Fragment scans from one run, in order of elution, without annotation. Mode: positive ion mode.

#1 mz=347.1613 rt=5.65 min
mz | relative abundance
345.2015 | 1000
345.1516 | 646
316.1415 | 747
313.0993 | 570
307.9521 | 582
303.1870 | 532
303.1571 | 785
302.2143 | 544
299.1978 | 519
282.8963 | 519
276.8680 | 557
273.1493 | 797
236.1175 | 607
234.1374 | 671
233.1064 | 519
214.1275 | 532
205.2308 | 595
201.1607 | 835
191.2176 | 557
189.1255 | 557
153.0257 | 519
151.1045 | 633
149.0578 | 962
143.0838 | 570
135.0781 | 582
133.0990 | 671
121.1011 | 519
119.0820 | 621

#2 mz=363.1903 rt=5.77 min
mz | relative abundance
361.2341 | 1000
351.1917 | 479
347.2522 | 392
334.1759 | 400
333.2345 | 487
321.0635 | 400
315.0736 | 452
303.1624 | 426
300.2003 | 470
300.1489 | 479
299.2051 | 748
291.2361 | 522
263.1692 | 444
258.1610 | 409
255.0216 | 409
240.0223 | 400
232.1107 | 400
219.1395 | 409
215.1095 | 444
210.1078 | 470
205.1624 | 452
177.1271 | 435
167.0862 | 435
158.9623 | 496
151.0383 | 435
149.0983 | 461
145.1018 | 417
143.0669 | 435

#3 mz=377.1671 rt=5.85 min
mz | relative abundance
375.2121 | 1000
375.1226 | 333
373.1828 | 365
361.2284 | 673
331.1927 | 372
317.1718 | 647
314.1352 | 352
311.0570 | 314
283.0770 | 423
265.1810 | 327
235.1676 | 474
225.1613 | 314
217.1469 | 314
207.1765 | 340
205.1566 | 340
201.1663 | 398
201.0958 | 404
199.0469 | 340
191.1003 | 327
171.0968 | 359
159.1155 | 308
151.1534 | 359
141.9317 | 378
134.1063 | 359
133.0943 | 308
109.0622 | 321
106.9509 | 308
101.0067 | 321

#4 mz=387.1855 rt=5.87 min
mz | relative abundance
385.2745 | 107
385.2328 | 1000
385.0683 | 59
384.7521 | 78
371.2301 | 68
367.3018 | 56
348.1222 | 57
338.8516 | 64
329.2366 | 60
327.2147 | 78
326.2037 | 55
323.2314 | 65
322.1019 | 63
321.2383 | 56
310.1870 | 64
269.1420 | 53
261.1814 | 57
261.1171 | 59
248.1699 | 56
231.1447 | 63
221.1543 | 55
205.1593 | 65
204.1289 | 53
197.2346 | 63
177.0927 | 64
149.0252 | 63
137.0275 | 66
94.0419 | 86

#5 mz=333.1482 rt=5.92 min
mz | relative abundance
331.2606 | 576
331.2165 | 824
331.1852 | 1000
331.0858 | 438
317.2215 | 328
316.2689 | 321
308.0079 | 336
289.1815 | 657
287.1591 | 372
285.2774 | 372
283.0871 | 365
273.1065 | 416
266.9792 | 358
260.0927 | 358
257.1457 | 423
253.0240 | 409
247.1337 | 365
245.1128 | 328
222.0520 | 336
214.9114 | 358
204.1092 | 350
175.0889 | 358
174.0085 | 387
158.8847 | 328
156.0856 | 336
135.0809 | 372
119.0863 | 321
108.0526 | 314

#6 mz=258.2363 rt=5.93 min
mz | relative abundance
256.2894 | 260
256.1384 | 500
231.9352 | 471
228.0426 | 384
219.1146 | 384
215.0718 | 452
207.1708 | 1000
194.9056 | 356
182.0817 | 433
179.9562 | 346
177.1273 | 538
176.1621 | 615
170.0755 | 558
145.0277 | 413
144.0804 | 365
143.1028 | 481
134.9510 | 375
133.0530 | 413
131.0136 | 375
130.0838 | 375
113.0630 | 577
109.0990 | 365

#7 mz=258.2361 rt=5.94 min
mz | relative abundance
256.2977 | 1000
243.1277 | 346
242.1483 | 253
241.8326 | 272
241.1369 | 346
241.1060 | 247
240.2632 | 451
237.1369 | 327
236.0871 | 333
234.9816 | 259
233.1004 | 321
229.1288 | 321
228.0939 | 259
218.1145 | 395
213.1155 | 235
213.0487 | 290
195.8792 | 284
189.9294 | 272
183.1035 | 364
176.0619 | 284
170.9954 | 265
170.1249 | 346
165.1708 | 303
143.0101 | 278
125.0968 | 247
114.9603 | 284
111.1187 | 284
110.0307 | 253

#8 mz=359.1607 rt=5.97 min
mz | relative abundance
357.2554 | 192
357.2028 | 1000
343.2249 | 184
341.1931 | 117
316.8675 | 131
315.1988 | 223
300.1737 | 117
299.1920 | 137
288.9188 | 175
282.0706 | 120
279.2315 | 114
275.1955 | 123
273.1857 | 131
253.2078 | 167
226.9055 | 114
219.1030 | 131
217.1550 | 128
213.0894 | 125
183.0686 | 145
181.0524 | 139
180.1432 | 117
169.0781 | 175
163.9941 | 137
160.0608 | 117
147.1152 | 212
147.0790 | 145
137.1279 | 131
121.0662 | 142

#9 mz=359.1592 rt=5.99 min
mz | relative abundance
357.2020 | 826
345.2588 | 305
343.2373 | 431
340.1939 | 382
339.1854 | 305
322.2523 | 326
303.8839 | 382
295.1786 | 389
288.9558 | 305
288.9118 | 1000
288.7901 | 305
259.2014 | 333
255.1335 | 305
253.1560 | 305
243.1307 | 313
237.0418 | 389
217.1545 | 375
214.9173 | 299
201.0817 | 313
183.1169 | 313
180.9853 | 361
179.1510 | 326
171.0760 | 354
139.0780 | 375
132.8282 | 465
131.0860 | 667
131.0501 | 319
123.0423 | 340

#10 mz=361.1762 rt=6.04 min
mz | relative abundance
359.2178 | 1000
359.1600 | 103
359.1298 | 130
352.2663 | 94
334.8563 | 89
334.1140 | 101
315.2360 | 86
315.1857 | 133
300.1971 | 81
299.1856 | 86
268.0820 | 74
262.1662 | 76
261.2134 | 79
255.2090 | 91
247.0990 | 81
243.2203 | 76
241.1577 | 76
240.1377 | 86
226.9529 | 133
215.1270 | 83
211.1502 | 108
203.1095 | 94
185.0983 | 79
163.9606 | 83
137.0670 | 79
135.0779 | 81
131.0745 | 94
119.0840 | 83

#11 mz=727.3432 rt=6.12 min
mz | relative abundance
725.6094 | 737
724.9896 | 737
724.3896 | 807
710.8351 | 737
707.6769 | 737
706.5869 | 789
644.3815 | 702
642.3325 | 789
633.7381 | 737
588.9274 | 807
572.3386 | 772
489.8401 | 825
449.2603 | 825
443.8572 | 720
390.2713 | 702
387.0352 | 720
373.2021 | 754
361.2450 | 772
337.1108 | 702
304.9009 | 913
295.1204 | 860
261.1463 | 1000
246.0870 | 842
226.9532 | 684
213.1183 | 965
201.0873 | 702
194.0814 | 807
133.0645 | 877

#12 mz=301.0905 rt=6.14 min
mz | relative abundance
299.2484 | 563
299.1992 | 657
299.1022 | 578
285.0892 | 688
283.0904 | 766
281.0700 | 1000
258.2747 | 828
258.2476 | 563
248.1576 | 844
246.0807 | 766
245.0923 | 594
244.1182 | 578
241.1583 | 625
239.1941 | 875
229.1196 | 625
221.1220 | 672
209.1228 | 563
207.1708 | 657
200.1517 | 766
179.9108 | 625
169.1012 | 891
157.1053 | 719
157.0715 | 797
149.1007 | 766
147.1151 | 547
128.9810 | 609
119.0820 | 657

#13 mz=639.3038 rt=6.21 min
mz | relative abundance
637.2916 | 505
636.4537 | 607
595.8725 | 393
585.0327 | 402
531.9911 | 467
476.8443 | 421
439.1541 | 439
419.1811 | 393
405.1793 | 393
401.2235 | 598
383.2243 | 524
363.2537 | 570
363.0931 | 421
346.1728 | 495
321.8882 | 439
320.1592 | 411
303.2288 | 495
291.1722 | 505
288.9242 | 636
283.9450 | 411
275.2252 | 411
271.1078 | 393
226.9504 | 1000
221.1192 | 402
209.1143 | 421
203.0873 | 383
189.0502 | 430
133.0945 | 449

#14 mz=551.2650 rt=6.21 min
mz | relative abundance
548.3962 | 551
520.2892 | 461
485.1836 | 449
472.3535 | 427
466.9634 | 461
462.8876 | 472
426.2286 | 506
373.2561 | 427
353.7662 | 607
327.1213 | 438
315.1837 | 494
301.1430 | 427
284.1261 | 483
278.8615 | 449
273.1408 | 506
270.9965 | 427
247.0682 | 573
223.0614 | 461
217.0872 | 618
215.0866 | 528
200.1011 | 494
185.0797 | 438
174.0243 | 449
173.0780 | 1000
158.9626 | 573
145.0997 | 494
103.0508 | 539
101.0608 | 629

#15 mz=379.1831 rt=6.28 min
mz | relative abundance
377.2304 | 445
377.1860 | 137
362.2380 | 155
361.2332 | 232
346.2506 | 149
343.2507 | 94
319.2236 | 164
317.2173 | 151
315.1927 | 159
301.1425 | 263
300.1047 | 97
292.1614 | 214
291.1544 | 760
269.1849 | 137
265.1375 | 178
263.1591 | 268
250.1516 | 114
249.1475 | 222
235.1299 | 141
224.1385 | 101
203.1405 | 160
191.1025 | 1000
190.0954 | 97
185.0976 | 146
179.1405 | 101
145.1005 | 108
136.1162 | 94
107.0498 | 110

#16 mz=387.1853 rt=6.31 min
mz | relative abundance
385.2953 | 108
385.2323 | 1000
384.2241 | 134
369.2419 | 77
364.0756 | 77
361.2373 | 77
348.1003 | 65
346.0764 | 65
344.9372 | 67
344.0620 | 82
338.1345 | 80
303.9844 | 79
302.9342 | 69
295.9003 | 65
293.2162 | 100
274.9016 | 77
269.2402 | 67
264.8993 | 75
255.0251 | 77
239.1281 | 72
235.1737 | 70
225.1105 | 64
193.1208 | 62
187.1495 | 74
167.0993 | 64
153.1291 | 62
99.0783 | 72
95.0830 | 65

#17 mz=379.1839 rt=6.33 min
mz | relative abundance
377.2266 | 79
362.2342 | 78
361.2319 | 145
333.2038 | 150
317.2067 | 87
315.1966 | 150
301.2084 | 83
292.1564 | 242
291.1564 | 1000
269.2010 | 82
268.9235 | 68
250.1456 | 84
236.1763 | 174
235.1709 | 199
225.0657 | 66
221.1160 | 86
219.1646 | 64
217.1590 | 95
209.1105 | 113
207.1393 | 69
187.1392 | 73
163.1119 | 95
143.1123 | 77
140.1147 | 64
133.1104 | 98
126.1002 | 64
113.0617 | 72
95.0525 | 72

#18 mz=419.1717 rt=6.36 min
mz | relative abundance
417.2610 | 357
417.2177 | 936
416.1784 | 319
373.2254 | 442
359.2149 | 357
352.1656 | 271
344.1539 | 282
333.1707 | 383
329.1704 | 447
317.1772 | 335
302.1674 | 287
296.1465 | 298
288.1684 | 686
287.1591 | 1000
285.1797 | 271
279.1189 | 303
274.1595 | 277
259.1293 | 750
255.0534 | 266
247.1284 | 473
235.0929 | 287
222.1764 | 293
222.1260 | 261
221.0765 | 537
207.0949 | 266
193.0820 | 766
149.0204 | 415
133.0873 | 271

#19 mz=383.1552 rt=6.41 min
mz | relative abundance
363.2403 | 603
359.2166 | 683
344.1906 | 810
341.1997 | 698
325.2149 | 825
324.3273 | 556
308.0774 | 794
307.0166 | 571
304.1471 | 714
302.1412 | 603
271.1630 | 778
256.0585 | 683
252.8844 | 1000
225.1102 | 587
223.1323 | 857
220.0224 | 889
213.0890 | 714
205.1279 | 683
201.0532 | 762
195.1375 | 651
188.1181 | 714
177.1271 | 683
160.9200 | 635
158.1055 | 603
149.1272 | 571
148.1375 | 556
133.0965 | 587

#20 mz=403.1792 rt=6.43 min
mz | relative abundance
401.2805 | 108
401.2285 | 1000
400.2083 | 83
386.2595 | 72
375.2219 | 75
360.0689 | 61
333.2122 | 56
333.1033 | 67
303.1931 | 65
299.0808 | 61
292.9122 | 76
287.1638 | 71
273.1420 | 79
269.1481 | 60
265.9618 | 56
258.1575 | 56
258.0680 | 59
248.1570 | 65
241.1516 | 54
239.0242 | 60
237.2035 | 65
233.1119 | 65
213.0074 | 57
209.1157 | 185
201.1673 | 61
195.1079 | 69
191.1070 | 59
145.0968 | 57

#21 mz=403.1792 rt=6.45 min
mz | relative abundance
401.2287 | 1000
400.2614 | 41
400.2168 | 46
371.2672 | 32
368.8710 | 43
359.2283 | 42
352.1248 | 31
336.9646 | 30
333.1658 | 31
305.2345 | 36
297.1473 | 29
288.1715 | 55
276.1301 | 32
274.9873 | 35
274.1564 | 31
265.9624 | 35
257.1528 | 31
247.0930 | 34
239.0986 | 29
233.1519 | 36
232.1127 | 66
222.1053 | 29
217.2131 | 34
209.1130 | 39
177.1591 | 31
140.9520 | 29
132.0519 | 32
101.0247 | 31

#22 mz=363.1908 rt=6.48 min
mz | relative abundance
361.2290 | 1000
361.1559 | 390
361.1082 | 463
346.2540 | 412
326.0244 | 382
321.0865 | 426
320.1305 | 382
318.2109 | 698
301.2085 | 397
299.2020 | 551
277.1395 | 346
248.0291 | 419
244.1804 | 375
228.0637 | 353
227.2801 | 368
225.1583 | 346
221.1161 | 382
209.1142 | 419
203.0729 | 338
198.1384 | 375
198.0936 | 375
179.1403 | 338
173.1276 | 346
173.0980 | 368
167.0890 | 368
162.1340 | 346
158.9637 | 588
127.1122 | 412

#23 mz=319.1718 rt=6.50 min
mz | relative abundance
317.2096 | 1000
317.1203 | 479
302.0927 | 245
297.1057 | 387
293.9964 | 362
279.8952 | 270
277.1258 | 294
276.9403 | 288
273.1751 | 423
272.2945 | 319
261.1491 | 301
257.1899 | 245
255.2121 | 301
239.8804 | 258
239.0952 | 239
235.1641 | 245
235.1190 | 301
229.1523 | 307
219.1348 | 239
210.9709 | 264
205.1250 | 350
196.0737 | 331
193.0568 | 276
161.1421 | 313
144.1040 | 252
139.0730 | 294
135.1195 | 252
133.0597 | 264

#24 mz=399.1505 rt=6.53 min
mz | relative abundance
384.3815 | 567
375.2379 | 554
357.2380 | 527
357.0305 | 635
355.0279 | 540
341.2256 | 689
329.0959 | 554
310.1380 | 540
299.1605 | 554
281.1818 | 608
279.1901 | 676
273.1227 | 648
269.1521 | 662
261.1268 | 824
243.1707 | 595
237.1579 | 689
231.1811 | 1000
223.1294 | 540
206.1380 | 554
199.0018 | 554
197.0726 | 540
186.0552 | 540
178.0977 | 622
176.1461 | 703
173.0935 | 648
169.0427 | 554
158.9648 | 784
132.0038 | 622

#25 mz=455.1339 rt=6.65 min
mz | relative abundance
453.2758 | 1000
429.3178 | 177
423.3238 | 253
389.2804 | 177
387.2393 | 165
385.1757 | 181
376.8771 | 193
375.2184 | 173
373.2472 | 165
369.0918 | 181
339.2688 | 205
339.2248 | 173
289.2459 | 165
289.1782 | 177
279.0700 | 189
275.1186 | 185
271.2085 | 205
245.1820 | 169
239.1811 | 181
229.1973 | 201
219.1700 | 189
205.1618 | 181
203.9865 | 221
200.0864 | 225
183.0787 | 165
180.1052 | 189
120.0498 | 181
94.0379 | 193

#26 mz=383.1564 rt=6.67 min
mz | relative abundance
381.2873 | 1000
381.2159 | 223
381.1655 | 232
365.2108 | 232
349.2782 | 236
347.2531 | 282
340.2430 | 236
339.2408 | 368
335.8713 | 323
317.2243 | 232
316.2080 | 227
297.1916 | 323
295.1908 | 286
292.1738 | 227
283.1969 | 350
279.2296 | 232
273.1421 | 214
237.1423 | 245
233.1210 | 214
213.1033 | 273
195.1219 | 236
190.0907 | 218
173.1325 | 223
167.1041 | 291
161.0966 | 205
157.1211 | 282
131.0862 | 223
122.1057 | 309

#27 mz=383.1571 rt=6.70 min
mz | relative abundance
383.1587 | 133
381.2891 | 1000
351.8704 | 139
348.2578 | 156
347.2551 | 257
343.0581 | 156
339.2392 | 619
336.2522 | 142
335.2151 | 136
307.1454 | 150
301.2104 | 189
298.2027 | 139
297.1940 | 310
255.1479 | 206
246.7299 | 165
237.0689 | 147
233.1606 | 153
232.1379 | 156
218.1639 | 156
213.1011 | 581
201.1632 | 136
163.1030 | 147
161.0992 | 144
157.1237 | 142
157.0613 | 139
151.9738 | 142
107.0536 | 204
93.0738 | 136

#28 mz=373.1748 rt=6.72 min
mz | relative abundance
371.3741 | 430
371.2619 | 410
371.2160 | 1000
371.1547 | 510
370.2413 | 620
365.9949 | 420
345.2398 | 440
333.0928 | 400
331.0587 | 400
315.2078 | 500
313.8845 | 390
311.2005 | 400
301.1701 | 420
296.1840 | 520
296.0710 | 410
293.2002 | 530
293.1204 | 420
291.2327 | 410
288.9249 | 680
287.1910 | 430
278.8842 | 370
276.1397 | 370
217.1249 | 400
205.1279 | 490
177.0953 | 480
165.0912 | 430
161.0765 | 500
147.1130 | 470

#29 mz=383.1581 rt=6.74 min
mz | relative abundance
381.2845 | 658
377.6697 | 671
363.2249 | 710
360.0465 | 644
359.2201 | 973
351.3294 | 763
336.1026 | 697
305.1262 | 605
299.1989 | 1000
292.0515 | 631
283.2004 | 644
238.2836 | 644
235.2037 | 592
235.0969 | 697
231.1324 | 592
228.1804 | 579
225.1442 | 618
218.1286 | 618
213.0963 | 631
209.1512 | 658
207.0587 | 605
179.1426 | 605
167.1170 | 644
139.1152 | 631
121.0987 | 592
118.0785 | 618
107.0866 | 644
95.0867 | 644

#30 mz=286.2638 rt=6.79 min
mz | relative abundance
284.3296 | 792
284.2289 | 462
283.1163 | 349
271.1953 | 415
269.2981 | 462
268.2575 | 377
266.1758 | 538
265.1607 | 491
258.1573 | 566
249.1577 | 472
244.1765 | 359
243.1733 | 434
240.1112 | 462
227.0694 | 368
220.9361 | 1000
213.9841 | 359
213.1408 | 510
211.1094 | 415
209.1135 | 368
201.0331 | 406
193.0123 | 453
184.0734 | 377
177.1665 | 377
173.1323 | 529
141.9526 | 368
131.9624 | 425
128.9512 | 406
110.0365 | 472

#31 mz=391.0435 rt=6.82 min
mz | relative abundance
389.2670 | 1000
372.1178 | 209
329.2072 | 181
327.1670 | 169
321.2199 | 169
314.2648 | 232
290.9607 | 169
268.1338 | 193
264.9211 | 165
257.2630 | 169
250.1261 | 205
234.0667 | 236
230.0838 | 169
227.2315 | 189
225.0263 | 177
221.1125 | 177
209.1050 | 173
199.1109 | 165
196.1013 | 161
194.9968 | 185
191.1427 | 193
181.0884 | 173
175.0673 | 169
163.1130 | 236
159.1201 | 177
151.1066 | 209
149.0211 | 327
109.0640 | 185

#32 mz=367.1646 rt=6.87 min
mz | relative abundance
365.2660 | 148
365.2334 | 90
365.1509 | 134
365.0954 | 133
333.2811 | 81
333.2428 | 92
327.0777 | 185
313.2532 | 77
309.2075 | 98
309.1236 | 77
308.2066 | 368
307.2015 | 1000
301.2145 | 81
296.9134 | 71
287.2021 | 74
255.1610 | 72
255.0148 | 77
249.1547 | 90
237.1207 | 74
236.9093 | 81
173.0957 | 89
167.1348 | 75
167.0679 | 71
161.1330 | 74
140.0460 | 86
135.0824 | 72
127.1477 | 78
111.0826 | 92

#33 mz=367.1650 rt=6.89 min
mz | relative abundance
365.1483 | 136
349.3066 | 72
347.2620 | 65
327.2279 | 71
310.2809 | 76
309.2047 | 166
308.2034 | 333
307.8567 | 88
307.1992 | 1000
306.2529 | 65
291.2389 | 69
290.1499 | 76
269.1185 | 74
263.1072 | 67
252.9978 | 71
243.0957 | 68
221.8467 | 71
191.1426 | 65
188.0194 | 76
182.9682 | 65
178.1265 | 84
168.0904 | 84
161.1343 | 72
153.1237 | 74
149.0905 | 74
121.0985 | 64
107.0452 | 69
93.0736 | 91

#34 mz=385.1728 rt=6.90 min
mz | relative abundance
383.2094 | 258
371.2238 | 310
369.1985 | 232
346.2491 | 310
337.2996 | 252
328.2221 | 245
317.2009 | 239
310.2088 | 252
309.2006 | 1000
299.1597 | 264
257.1512 | 264
233.1147 | 252
220.1046 | 239
217.1566 | 303
215.1003 | 361
205.0477 | 264
201.0330 | 284
175.0435 | 303
165.1266 | 290
161.0560 | 252
159.0773 | 316
151.1113 | 277
145.0981 | 239
123.1169 | 264

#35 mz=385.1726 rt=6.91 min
mz | relative abundance
383.2105 | 419
383.1250 | 128
347.2380 | 123
342.1181 | 125
341.1692 | 128
325.2263 | 131
318.2095 | 142
311.2206 | 123
310.2074 | 313
309.2004 | 1000
308.2406 | 137
305.2436 | 137
303.2341 | 120
294.9379 | 137
282.8750 | 134
282.1593 | 120
257.1349 | 120
249.9715 | 125
237.1234 | 160
219.0969 | 325
216.0905 | 134
206.9322 | 123
199.1443 | 123
179.0570 | 151
175.1460 | 123
165.1239 | 142
158.9567 | 131
111.1118 | 131

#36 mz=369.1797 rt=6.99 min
mz | relative abundance
367.2743 | 1000
367.2228 | 873
355.0241 | 349
349.2256 | 405
341.8764 | 365
327.0763 | 754
324.3269 | 325
323.2242 | 333
311.1514 | 397
309.2040 | 563
307.2015 | 476
299.1914 | 325
297.1676 | 341
295.2089 | 341
292.2421 | 310
291.2260 | 317
287.2364 | 381
263.0433 | 341
251.0417 | 437
231.1266 | 310
215.0336 | 460
189.1183 | 310
177.1298 | 373
171.0732 | 310
167.0348 | 310
153.0699 | 397
139.1505 | 333
132.9611 | 349

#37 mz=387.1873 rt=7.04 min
mz | relative abundance
385.3536 | 33
385.2946 | 34
385.2349 | 1000
371.2195 | 46
369.1328 | 38
361.2032 | 32
329.1695 | 29
321.2385 | 45
319.0486 | 28
317.2035 | 44
306.2433 | 28
305.2634 | 39
299.2879 | 40
275.1918 | 29
273.0406 | 32
259.1340 | 31
231.1056 | 35
222.1913 | 30
205.1195 | 30
203.0275 | 38
195.1139 | 28
195.0944 | 31
194.1229 | 35
183.0657 | 29
136.0534 | 40
135.0757 | 38
130.0792 | 28
107.0826 | 38

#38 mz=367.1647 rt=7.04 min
mz | relative abundance
351.2180 | 250
348.2561 | 202
327.0783 | 351
326.2003 | 216
323.0670 | 212
308.2049 | 750
307.2042 | 1000
303.1349 | 221
301.2152 | 236
287.3141 | 207
286.1854 | 192
278.1539 | 236
270.1485 | 192
263.0725 | 192
235.8576 | 202
224.0846 | 250
215.1476 | 236
202.0901 | 207
201.1267 | 188
193.1572 | 221
184.0010 | 197
179.0337 | 221
165.1425 | 264
159.1255 | 221
123.0510 | 240
117.0690 | 250
101.0587 | 250
91.0749 | 231

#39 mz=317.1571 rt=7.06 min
mz | relative abundance
315.3387 | 65
315.2233 | 1000
314.0750 | 75
297.2501 | 69
284.7397 | 70
276.1035 | 67
271.8878 | 70
266.1051 | 67
255.1885 | 67
250.1392 | 67
246.1992 | 73
237.1273 | 77
235.1918 | 69
233.0333 | 67
229.1255 | 72
228.1356 | 70
207.1305 | 69
199.1310 | 75
197.1508 | 69
195.7814 | 65
185.1336 | 94
183.1168 | 72
169.1580 | 97
155.0828 | 70
151.1069 | 72
135.0757 | 77
108.0877 | 89
107.0496 | 85

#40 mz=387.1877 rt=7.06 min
mz | relative abundance
385.2951 | 138
385.2362 | 1000
385.1740 | 168
370.2785 | 190
369.9263 | 207
367.1808 | 224
325.2199 | 336
318.2391 | 215
317.1999 | 358
309.2696 | 155
309.2115 | 220
267.1643 | 241
265.0934 | 155
259.9449 | 181
254.8787 | 224
219.0938 | 159
193.0625 | 224
189.1594 | 172
185.0064 | 172
150.0618 | 233

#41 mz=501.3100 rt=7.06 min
mz | relative abundance
499.3688 | 827
499.3027 | 769
499.2514 | 769
498.3571 | 692
486.0116 | 846
468.2923 | 730
451.9293 | 981
451.1893 | 750
437.1210 | 711
433.8780 | 827
411.2087 | 884
411.0917 | 750
374.2403 | 692
362.9106 | 827
359.2017 | 808
358.1541 | 730
347.2245 | 711
249.0830 | 730
236.0164 | 808
226.1145 | 1000
201.1521 | 673
191.1376 | 692
177.1166 | 750
166.0309 | 846
163.1159 | 827
136.0046 | 827
117.9987 | 673
109.0995 | 769

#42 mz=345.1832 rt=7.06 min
mz | relative abundance
323.0991 | 391
302.1690 | 427
290.2151 | 355
286.3066 | 364
277.1791 | 364
266.1830 | 473
265.1803 | 673
263.0144 | 473
261.2104 | 400
251.1704 | 1000
215.1446 | 355
215.0279 | 382
205.1536 | 355
199.1478 | 509
187.1471 | 436
185.1119 | 355
175.1440 | 355
163.1540 | 400
149.1322 | 382
147.1193 | 473
129.0893 | 509
123.1150 | 391
123.0841 | 391
121.1029 | 627
119.0884 | 400
117.0690 | 382
105.0702 | 527
95.0829 | 464

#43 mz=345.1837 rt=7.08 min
mz | relative abundance
342.2222 | 411
327.2011 | 669
303.2281 | 379
303.1104 | 395
301.2530 | 379
287.3206 | 468
287.2363 | 379
284.1992 | 419
269.0407 | 403
267.2292 | 387
267.2064 | 516
266.0919 | 363
265.1769 | 935
255.2058 | 411
253.0141 | 452
239.1999 | 355
227.1418 | 476
225.1311 | 468
217.1585 | 435
170.1064 | 387
160.1334 | 774
157.0988 | 355
151.1361 | 427
147.1149 | 725
137.1299 | 419
123.1156 | 1000
121.1053 | 411
121.0659 | 476

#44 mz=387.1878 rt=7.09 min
mz | relative abundance
385.2299 | 1000
385.1885 | 318
385.1462 | 295
384.9276 | 318
330.2373 | 349
326.9263 | 349
325.2002 | 311
321.2500 | 333
305.1194 | 280
301.1701 | 386
300.1385 | 295
290.1945 | 288
266.1341 | 295
265.1418 | 288
255.1200 | 364
248.8944 | 295
233.1577 | 326
214.1329 | 341
213.0977 | 477
196.0069 | 492
193.9370 | 295
190.1292 | 447
185.0956 | 333
183.0332 | 288
178.9058 | 280
177.1059 | 280
175.1518 | 424
149.0252 | 432

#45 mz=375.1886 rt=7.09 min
mz | relative abundance
373.2621 | 1000
373.2151 | 919
373.1500 | 506
372.7173 | 437
359.1562 | 575
359.0356 | 563
355.1402 | 586
348.9281 | 448
333.2126 | 448
328.1543 | 494
319.2265 | 368
312.1700 | 448
308.7412 | 517
277.1380 | 517
261.0688 | 437
251.1786 | 506
239.0337 | 517
208.2114 | 460
173.0986 | 540
171.1148 | 494
110.0304 | 540

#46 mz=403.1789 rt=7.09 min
mz | relative abundance
401.2293 | 1000
384.2213 | 171
357.2471 | 167
355.2115 | 171
345.1843 | 179
341.0821 | 171
302.1412 | 162
283.2642 | 179
270.1482 | 218
245.1169 | 188
223.1293 | 171
219.2027 | 167
205.1236 | 222
199.1308 | 167
195.0915 | 308
189.0826 | 162
187.1096 | 209
184.8899 | 171
181.1082 | 188
181.0787 | 171
170.0493 | 197
169.0451 | 325
167.0656 | 171
164.1084 | 205
163.1068 | 205
135.0039 | 179
121.0987 | 171
109.9678 | 226

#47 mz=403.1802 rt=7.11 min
mz | relative abundance
401.2296 | 1000
386.2408 | 125
385.2342 | 112
363.8130 | 96
357.1961 | 168
341.2180 | 96
316.1587 | 110
315.1555 | 108
314.3075 | 96
303.1345 | 108
301.1432 | 180
278.2233 | 114
273.1883 | 104
251.1269 | 155
250.0446 | 102
249.1047 | 114
237.1271 | 127
230.1414 | 104
222.1263 | 104
221.1196 | 117
203.1028 | 139
189.0873 | 192
180.1054 | 100
171.0679 | 94
170.0492 | 114
163.1070 | 149
146.0669 | 94
97.0564 | 139

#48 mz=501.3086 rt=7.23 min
mz | relative abundance
499.3755 | 1000
498.3490 | 417
498.1471 | 240
466.3432 | 240
442.8466 | 328
423.9629 | 229
389.2307 | 391
369.2370 | 287
358.2478 | 261
349.9396 | 287
337.2489 | 302
336.9968 | 224
332.2578 | 224
305.1957 | 240
301.1733 | 234
277.2119 | 224
250.1546 | 250
243.1705 | 224
233.1553 | 224
228.1023 | 224
226.9508 | 391
224.1021 | 276
209.0764 | 234
201.1292 | 271
157.0962 | 229
133.0665 | 287
119.0913 | 224
102.0691 | 266

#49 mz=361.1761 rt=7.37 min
mz | relative abundance
345.2393 | 62
343.2214 | 229
327.2283 | 60
316.1930 | 126
315.1914 | 1000
314.1802 | 96
303.2285 | 67
303.1867 | 86
281.0846 | 52
276.1650 | 69
275.2000 | 51
275.1581 | 299
274.1591 | 74
273.1429 | 188
267.2126 | 57
263.1583 | 80
261.1521 | 57
251.1594 | 59
245.1529 | 81
237.1434 | 65
235.1315 | 102
234.1565 | 353
233.1485 | 107
223.1284 | 58
201.1263 | 52
177.1216 | 51
158.9624 | 97
94.0649 | 53

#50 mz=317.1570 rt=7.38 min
mz | relative abundance
315.2244 | 812
315.1901 | 1000
315.1028 | 842
287.0910 | 446
251.2052 | 713
227.1685 | 357
217.1569 | 455
197.0248 | 436
189.0934 | 584
189.0113 | 376
155.1148 | 555
141.0817 | 376
135.0431 | 366
133.0940 | 366
125.0898 | 357

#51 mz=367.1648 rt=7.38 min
mz | relative abundance
365.2586 | 544
365.1917 | 764
365.1414 | 1000
347.2498 | 632
319.2310 | 750
319.1662 | 559
287.1951 | 529
284.1352 | 588
272.2352 | 588
270.0760 | 573
265.1026 | 514
224.1765 | 647
221.2339 | 617
214.9575 | 573
201.1743 | 750
189.1645 | 735
180.9821 | 691
179.0440 | 852
173.0121 | 882
165.0859 | 617
159.1176 | 544
152.9564 | 514
150.1323 | 588
147.1195 | 706
132.9908 | 632
127.1074 | 764

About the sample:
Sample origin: Cyanobacteria
Instrument: maXis
Preparation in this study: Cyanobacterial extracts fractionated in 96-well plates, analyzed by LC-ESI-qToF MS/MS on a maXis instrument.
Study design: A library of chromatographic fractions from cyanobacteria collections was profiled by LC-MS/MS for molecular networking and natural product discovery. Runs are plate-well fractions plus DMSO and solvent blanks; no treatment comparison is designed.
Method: LC-ESI-qToF MS/MS, maXis
Data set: Cyanobacteria
MassIVE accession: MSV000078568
